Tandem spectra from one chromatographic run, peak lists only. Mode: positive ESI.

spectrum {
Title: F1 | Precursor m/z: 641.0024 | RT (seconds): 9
# Mass Abund
602.0269 100
530.6985 32
393.9746 31
303.9004 30
582.0134 26
328.9921 25
369.9606 23
318.0017 20
540.0079 20
189.9681 19
192.0891 19
311.0075 19
204.9717 19
601.4576 18
}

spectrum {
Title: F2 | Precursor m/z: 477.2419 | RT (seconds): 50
# Mass Abund
250.1158 100
253.1512 20
251.1189 14
211.1104 3
247.1047 2
249.0598 2
256.1139 2
252.1175 2
}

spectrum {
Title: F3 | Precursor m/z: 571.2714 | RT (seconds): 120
# Mass Abund
187.1081 100
268.0937 46
286.1024 40
188.1096 28
187.1459 27
230.1132 27
258.1080 24
185.0586 23
385.1687 23
245.1241 19
216.1446 19
287.1095 19
120.0829 19
240.0975 18
}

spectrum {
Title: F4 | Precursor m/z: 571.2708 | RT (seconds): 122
# Mass Abund
187.1071 100
268.0906 83
286.1038 33
258.1063 30
240.0976 24
339.1668 19
428.2113 16
185.1625 14
188.1131 14
310.1774 13
230.1132 12
286.1609 12
245.1315 11
213.1575 11
}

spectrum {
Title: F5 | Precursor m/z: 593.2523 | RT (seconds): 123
# Mass Abund
593.2493 100
522.2176 28
523.2210 23
408.1518 13
265.1151 12
563.2418 9
414.8011 8
301.0483 7
516.1366 7
545.2269 7
135.0057 7
428.0472 7
227.1120 7
308.1724 7
}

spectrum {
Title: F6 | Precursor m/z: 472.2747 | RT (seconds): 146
# Mass Abund
183.1510 100
169.1334 53
211.1443 40
357.2149 36
147.0769 33
127.0849 31
254.1476 29
367.2308 24
155.0817 23
197.1262 20
427.1667 20
268.1598 19
302.1680 19
412.1050 18
}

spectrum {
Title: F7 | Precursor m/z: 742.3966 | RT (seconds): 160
# Mass Abund
288.1904 100
215.1403 58
171.1131 39
175.1092 26
216.1440 23
289.1954 14
118.0856 14
455.2098 12
215.1792 11
521.1510 11
456.2178 10
143.1178 9
477.1931 8
607.6702 8
}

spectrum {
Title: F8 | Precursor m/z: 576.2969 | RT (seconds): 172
# Mass Abund
217.1262 100
314.1688 79
235.1160 78
428.2140 73
266.1245 69
245.1269 68
229.1549 47
259.1374 45
249.0961 45
195.1129 43
331.1591 42
500.2340 41
120.0817 37
363.1729 33
}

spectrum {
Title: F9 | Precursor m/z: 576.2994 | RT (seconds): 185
# Mass Abund
314.1687 100
217.1194 78
428.2108 53
363.1765 37
110.0729 34
101.0705 31
266.1233 25
235.1176 23
155.0928 20
331.1619 20
259.1325 19
115.0928 19
391.1723 18
245.1305 17
}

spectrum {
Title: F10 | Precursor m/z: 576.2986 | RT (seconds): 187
# Mass Abund
314.1687 100
217.1194 71
110.0711 44
235.1212 39
363.1763 38
266.1250 36
428.2117 35
245.1284 30
120.0822 29
155.0910 26
331.1587 25
314.1323 21
296.1575 20
573.3073 19
}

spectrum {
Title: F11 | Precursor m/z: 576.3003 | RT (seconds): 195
# Mass Abund
314.1693 100
217.1187 91
266.1228 51
363.1759 44
428.2115 40
110.0720 33
155.0941 32
235.1189 27
331.1593 25
249.0998 22
315.1694 19
315.1514 17
120.0812 16
332.1586 16
}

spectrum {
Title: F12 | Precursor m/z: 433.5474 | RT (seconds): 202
# Mass Abund
217.1165 100
221.1030 91
285.1000 70
169.1326 62
388.1664 61
349.1617 59
110.0716 58
413.1575 58
310.1412 54
363.1777 52
332.6526 47
207.1237 36
233.1312 36
296.1614 36
}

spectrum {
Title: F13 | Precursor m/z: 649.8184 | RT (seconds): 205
# Mass Abund
314.1698 100
217.1183 56
388.1683 36
363.1741 30
235.1161 25
573.3130 23
221.1043 22
285.1000 22
315.1726 21
413.1579 18
266.1232 15
183.1534 15
476.2635 14
333.1518 13
}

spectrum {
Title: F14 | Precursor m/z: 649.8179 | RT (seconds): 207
# Mass Abund
314.1705 100
217.1174 44
413.1587 32
285.0984 31
493.2337 22
235.1191 21
388.1694 21
286.0996 20
221.1007 20
315.1722 20
218.1212 18
101.0718 18
363.1740 15
310.1417 15
}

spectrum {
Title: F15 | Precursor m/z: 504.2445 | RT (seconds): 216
# Mass Abund
331.1150 100
407.2231 39
313.1043 30
303.1208 30
285.1116 18
392.6902 17
249.0872 16
308.1569 16
183.1117 16
215.1365 16
148.0621 14
86.1033 14
332.1161 13
165.0505 12
}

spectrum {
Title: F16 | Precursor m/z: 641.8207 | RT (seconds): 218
# Mass Abund
314.1703 100
217.1177 76
429.2066 50
269.1059 40
235.1188 27
110.0720 25
363.1729 24
218.1208 19
397.1656 18
315.1707 16
430.2100 15
294.1219 13
391.1697 12
364.1794 12
}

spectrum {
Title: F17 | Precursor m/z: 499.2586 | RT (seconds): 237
# Mass Abund
474.2083 100
217.1180 93
346.1494 63
314.1703 44
363.1770 41
446.2129 32
191.0809 28
110.0719 27
475.2102 22
266.1241 15
155.0929 14
347.1529 14
181.0963 13
318.1546 13
}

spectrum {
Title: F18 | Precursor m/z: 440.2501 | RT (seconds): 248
# Mass Abund
244.1290 100
147.0763 70
142.1239 51
215.1392 48
169.1325 35
153.1364 26
155.0829 21
110.0746 20
245.1320 18
136.0754 17
217.1350 17
197.1311 16
187.1048 15
227.1030 14
}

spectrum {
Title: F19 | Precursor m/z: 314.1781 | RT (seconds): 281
# Mass Abund
217.1332 100
120.0811 42
245.1275 37
218.1369 23
155.0818 18
127.0883 16
302.1470 8
246.1333 7
132.0816 7
110.0714 7
158.0999 5
166.0973 4
253.1323 3
284.1465 3
}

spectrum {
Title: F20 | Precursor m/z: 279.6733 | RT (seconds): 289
# Mass Abund
171.0438 100
201.0467 27
199.0752 26
217.0614 22
254.0841 21
143.0476 21
128.0530 19
219.0589 18
116.0910 17
150.0783 15
101.0801 15
233.1404 15
256.0801 15
266.0612 14
}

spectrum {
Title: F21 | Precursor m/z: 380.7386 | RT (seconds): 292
# Mass Abund
209.1031 100
110.0722 71
166.0609 45
181.1081 40
192.0762 40
322.1883 33
261.1346 25
251.1472 21
233.1362 20
229.1551 20
304.1760 19
136.0873 19
279.1516 15
376.1959 14
}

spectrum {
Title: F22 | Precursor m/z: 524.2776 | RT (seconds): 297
# Mass Abund
171.1495 100
425.2078 86
245.1157 63
376.6812 45
425.7096 44
217.1326 43
342.1789 41
183.1497 36
120.0814 34
508.2383 32
480.2571 31
199.1466 27
110.0731 24
169.1337 24
}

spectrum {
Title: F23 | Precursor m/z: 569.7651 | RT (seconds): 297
# Mass Abund
525.2587 100
441.2144 72
525.7609 48
136.0766 38
441.7155 35
526.2631 27
394.1945 22
442.2155 21
561.2511 20
473.2748 19
512.7438 19
561.7546 18
569.7637 17
394.6940 15
}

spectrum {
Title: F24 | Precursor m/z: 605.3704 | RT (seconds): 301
# Mass Abund
169.1341 100
351.2012 91
185.1642 86
183.1488 68
110.0719 67
476.2593 60
363.1759 55
211.1432 53
116.0708 52
407.2028 50
217.1335 48
266.1134 44
197.1285 36
379.1971 35
}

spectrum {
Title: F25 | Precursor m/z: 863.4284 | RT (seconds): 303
# Mass Abund
456.2803 100
226.1175 57
863.4276 42
652.4012 42
326.1702 38
339.1987 28
548.2692 27
457.2811 26
197.1290 20
428.2104 20
310.2084 20
227.1037 18
169.0972 16
169.1337 14
}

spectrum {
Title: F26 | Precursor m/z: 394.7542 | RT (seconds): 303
# Mass Abund
237.1343 100
220.1067 70
110.0726 68
166.0613 60
229.1552 54
350.2164 48
209.1388 35
261.1321 29
348.1657 27
376.1969 24
138.0664 24
233.1394 18
116.0696 18
251.1499 18
}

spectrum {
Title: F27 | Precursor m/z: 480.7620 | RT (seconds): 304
# Mass Abund
136.0765 100
183.1483 84
244.1290 84
155.0822 73
217.1331 72
211.1440 61
245.1283 52
310.2126 41
235.1428 36
110.0713 32
197.1289 32
218.1356 31
127.0874 29
147.0769 29
}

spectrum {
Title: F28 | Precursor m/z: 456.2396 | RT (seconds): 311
# Mass Abund
136.0776 100
235.1467 24
292.1294 18
439.2009 16
405.2156 12
229.1569 11
217.1357 9
137.0817 8
119.0508 7
154.1613 7
91.0558 7
393.1949 6
195.0760 5
211.1831 5
}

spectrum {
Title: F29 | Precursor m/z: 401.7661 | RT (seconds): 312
# Mass Abund
251.1519 100
110.0731 39
223.1570 38
166.0638 36
229.1563 35
364.2376 32
234.1253 29
376.2005 23
178.1356 19
183.1516 17
279.1463 14
261.1386 12
252.1558 12
233.1402 11
}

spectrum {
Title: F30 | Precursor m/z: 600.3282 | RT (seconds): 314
# Mass Abund
329.1829 100
136.0766 99
337.2242 85
183.1507 56
365.2202 56
155.0832 56
252.1355 44
212.1047 44
217.1341 41
235.1450 41
245.1294 40
232.1306 34
312.1575 33
184.1090 27
}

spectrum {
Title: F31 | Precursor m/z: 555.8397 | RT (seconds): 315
# Mass Abund
200.1413 100
110.0735 49
183.1496 45
445.2546 42
141.1029 36
215.1373 33
183.1162 29
155.1209 28
229.1528 27
136.0767 25
116.0732 24
417.2598 22
217.1337 21
173.1345 20
}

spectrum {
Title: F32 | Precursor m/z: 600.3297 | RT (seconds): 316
# Mass Abund
136.0777 100
337.2244 94
329.1825 81
155.0833 79
217.1345 78
245.1292 76
183.1511 75
365.2192 71
583.3250 69
232.1286 67
171.1140 65
212.1034 62
344.1841 59
215.1040 52
}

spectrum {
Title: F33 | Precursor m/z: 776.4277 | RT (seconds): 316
# Mass Abund
245.1142 100
583.3264 29
230.1151 25
246.1185 17
725.4196 16
215.1398 16
584.3275 15
296.1976 15
455.2653 14
395.2646 14
331.1633 13
626.3517 12
530.2988 11
707.4128 11
}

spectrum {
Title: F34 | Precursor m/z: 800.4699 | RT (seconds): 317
# Mass Abund
362.1847 100
229.1561 90
211.1452 75
475.2663 49
183.1501 43
310.2126 41
800.4668 39
334.1858 33
572.3288 31
685.4053 31
326.2075 26
447.2737 24
249.0995 24
473.2793 23
}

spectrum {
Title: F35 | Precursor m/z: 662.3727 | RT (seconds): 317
# Mass Abund
245.1129 100
397.2439 26
298.1757 25
496.3113 22
455.2635 19
583.3201 19
229.1543 16
199.1077 12
217.1313 12
246.1179 12
197.1276 11
342.1789 11
120.0812 11
343.1851 10
}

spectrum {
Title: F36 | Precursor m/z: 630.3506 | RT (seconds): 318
# Mass Abund
229.1541 100
253.1535 71
271.1644 55
243.1698 40
209.1284 23
227.1392 20
402.2029 16
360.1942 16
230.1571 14
384.1941 13
199.1439 12
142.1226 11
254.1575 10
272.1673 9
}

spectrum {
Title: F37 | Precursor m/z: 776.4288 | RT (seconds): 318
# Mass Abund
215.1392 100
244.1279 74
530.2949 74
325.1849 62
183.1495 62
365.2147 61
337.2263 57
147.0773 47
229.1541 46
245.1164 46
230.1115 46
774.4133 42
268.1631 40
360.1883 37
}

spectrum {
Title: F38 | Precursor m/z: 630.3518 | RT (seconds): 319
# Mass Abund
229.1546 100
253.1540 68
271.1644 49
243.1701 41
209.1283 26
227.1392 19
230.1573 16
199.1437 12
157.0969 12
142.1227 11
384.1936 11
254.1557 10
181.1344 10
402.2049 9
}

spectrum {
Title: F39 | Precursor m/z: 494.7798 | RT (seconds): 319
# Mass Abund
136.0762 100
217.1324 75
245.1290 71
155.0808 62
337.2194 51
183.1487 51
235.1438 50
399.2023 34
229.1544 33
211.1447 31
110.0725 28
218.1357 20
169.1325 18
482.2928 18
}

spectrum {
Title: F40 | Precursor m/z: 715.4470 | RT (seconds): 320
# Mass Abund
229.1533 100
277.1659 56
211.1456 44
164.0822 39
715.4448 31
230.1129 30
183.1498 29
279.1434 28
277.1271 26
136.0882 25
249.1683 22
310.2103 21
489.2797 18
439.2901 18
}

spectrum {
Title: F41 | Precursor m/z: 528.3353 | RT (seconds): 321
# Mass Abund
229.1551 100
110.0729 27
251.1512 27
215.1385 26
223.1580 23
183.1501 21
245.1184 21
504.2964 20
155.0821 19
169.1345 18
273.1613 17
211.1457 16
120.0822 16
275.1762 15
}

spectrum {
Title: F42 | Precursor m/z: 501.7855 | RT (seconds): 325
# Mass Abund
229.1535 100
110.0719 46
183.1497 43
217.1344 34
245.1259 34
223.1550 32
120.0792 31
211.1438 29
86.0973 18
155.0800 18
286.1721 18
185.1623 18
136.0747 17
251.1474 16
}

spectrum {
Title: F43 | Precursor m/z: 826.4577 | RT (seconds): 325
# Mass Abund
344.1800 100
227.1026 47
583.3221 44
230.1134 33
725.4158 27
296.1960 25
199.1083 23
345.1824 22
707.4083 20
169.1325 19
331.1591 17
584.3250 17
726.4188 17
197.1285 14
}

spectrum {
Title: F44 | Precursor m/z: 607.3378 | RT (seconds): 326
# Mass Abund
337.2210 100
183.1495 90
136.0760 79
365.2182 71
155.0820 65
343.1948 58
245.1252 53
344.1797 46
252.1311 44
246.1422 39
360.1906 37
263.1362 34
229.1187 30
217.1333 29
}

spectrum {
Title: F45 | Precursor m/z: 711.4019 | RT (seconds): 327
# Mass Abund
344.1802 100
227.1025 59
199.1074 42
583.3225 34
397.2433 33
298.1745 30
496.3112 28
229.1177 23
455.2637 18
345.1833 16
342.1795 13
584.3264 12
247.1283 12
497.3148 11
}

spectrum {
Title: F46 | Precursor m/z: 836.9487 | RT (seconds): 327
# Mass Abund
230.1136 100
244.1279 96
344.1799 74
310.2102 56
583.3136 54
611.3542 54
245.1183 44
227.1011 43
724.4337 42
296.1937 36
725.4291 34
215.1372 33
211.1452 32
199.1071 32
}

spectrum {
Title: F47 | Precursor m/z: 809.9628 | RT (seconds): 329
# Mass Abund
360.1906 100
263.1379 41
361.1933 23
200.1390 9
264.1414 9
638.3488 6
308.1956 5
228.1332 4
195.1123 4
126.0551 4
362.1993 3
537.2991 3
197.1270 3
409.2437 3
}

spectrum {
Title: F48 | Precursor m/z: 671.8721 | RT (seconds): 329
# Mass Abund
197.1282 100
169.1339 75
296.1957 73
344.1804 28
227.1015 22
395.2652 19
198.1299 17
199.1077 16
229.1187 12
297.1980 10
474.7464 8
229.1531 8
584.3222 7
396.2675 7
}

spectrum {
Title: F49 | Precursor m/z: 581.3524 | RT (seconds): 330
# Mass Abund
229.1538 100
136.0757 78
235.1418 57
110.0721 50
183.1502 39
348.2014 35
244.1294 26
263.1396 26
223.1538 25
461.2874 23
211.1441 23
360.1887 22
251.1514 20
230.1557 20
}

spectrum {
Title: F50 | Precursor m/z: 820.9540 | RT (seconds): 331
# Mass Abund
360.1903 100
263.1386 44
200.1385 42
707.8915 27
707.3886 26
361.1924 25
229.1546 23
228.1345 17
244.1285 16
183.1477 13
708.3953 12
308.1934 10
245.1134 10
230.1131 9
}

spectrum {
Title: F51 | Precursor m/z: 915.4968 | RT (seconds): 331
# Mass Abund
383.2272 100
289.1532 45
627.3480 43
229.1555 37
384.2282 28
261.1604 20
245.1256 18
386.2091 15
915.4933 13
533.2722 13
628.3542 13
290.1578 13
399.1990 12
286.1772 12
}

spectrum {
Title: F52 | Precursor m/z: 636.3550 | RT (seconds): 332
# Mass Abund
583.3240 100
227.1021 90
199.1078 75
166.0863 56
120.0821 55
245.1258 42
217.1316 41
229.1540 41
342.1808 39
455.2638 38
171.1504 33
265.1549 32
584.3271 30
555.3278 28
}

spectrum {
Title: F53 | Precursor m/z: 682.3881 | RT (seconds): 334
# Mass Abund
360.1904 100
263.1387 57
340.1599 40
361.1938 35
197.1260 31
453.2447 31
341.1762 28
226.1181 27
211.1441 26
229.1535 24
183.1499 20
198.1177 19
264.1427 17
425.2490 17
}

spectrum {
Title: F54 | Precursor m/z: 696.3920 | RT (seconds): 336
# Mass Abund
245.1131 100
200.1390 58
583.3207 28
455.2629 21
342.1798 20
217.1334 19
638.3461 16
228.1329 15
584.3277 14
155.1171 14
120.0824 13
427.2681 12
246.1181 12
197.1286 12
}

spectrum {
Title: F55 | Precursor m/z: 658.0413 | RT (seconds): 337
# Mass Abund
245.1153 100
583.3191 38
217.1347 36
455.2618 35
342.1798 31
211.1435 28
183.1477 28
120.0815 23
229.1557 22
246.1217 19
227.1036 19
197.1253 18
213.0897 17
638.3508 17
}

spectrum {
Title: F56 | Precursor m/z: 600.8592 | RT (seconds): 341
# Mass Abund
229.1543 100
155.0823 41
383.2252 24
127.0867 22
110.0723 16
251.1502 16
230.1560 15
461.2841 13
348.2006 13
223.1556 13
211.1446 12
183.1496 11
392.2278 11
217.1324 11
}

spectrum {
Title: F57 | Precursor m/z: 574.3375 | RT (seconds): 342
# Mass Abund
215.1392 100
268.2006 17
216.1383 15
287.1693 15
211.1410 14
183.1494 14
155.0845 13
391.2273 13
426.2714 13
155.1179 12
537.3005 12
392.2245 12
245.1131 11
183.1258 11
}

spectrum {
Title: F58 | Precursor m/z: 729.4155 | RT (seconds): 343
# Mass Abund
200.1398 100
344.1807 91
583.3216 63
227.1025 50
342.1808 40
199.1082 35
455.2652 29
638.3514 25
183.1127 24
228.1340 23
120.0814 22
245.1277 21
229.1191 19
584.3259 18
}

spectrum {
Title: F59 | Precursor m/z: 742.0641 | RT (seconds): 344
# Mass Abund
200.1393 100
155.1185 29
183.1492 28
183.1140 21
229.1542 21
228.1351 18
86.0972 16
666.3560 14
141.1030 14
195.1138 12
211.1438 12
344.1818 10
227.1018 9
230.1126 9
}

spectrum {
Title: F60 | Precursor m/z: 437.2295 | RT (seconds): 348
# Mass Abund
172.1160 100
347.1766 39
319.1813 31
212.1389 25
159.1135 18
118.0875 17
205.1178 17
195.1127 13
410.2007 10
295.1760 10
226.1163 10
348.1756 9
174.1111 9
198.1219 8
}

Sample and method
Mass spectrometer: maxis
Study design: Untargeted metabolomics of two growth media, cation-adjusted Mueller-Hinton broth and RPMI, each with or without Staphylococcus aureus. The design compares culture against medium-only controls in each medium.
Preparation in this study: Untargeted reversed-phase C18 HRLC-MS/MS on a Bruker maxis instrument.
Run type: medium control
Medium: CA-MHB
Project: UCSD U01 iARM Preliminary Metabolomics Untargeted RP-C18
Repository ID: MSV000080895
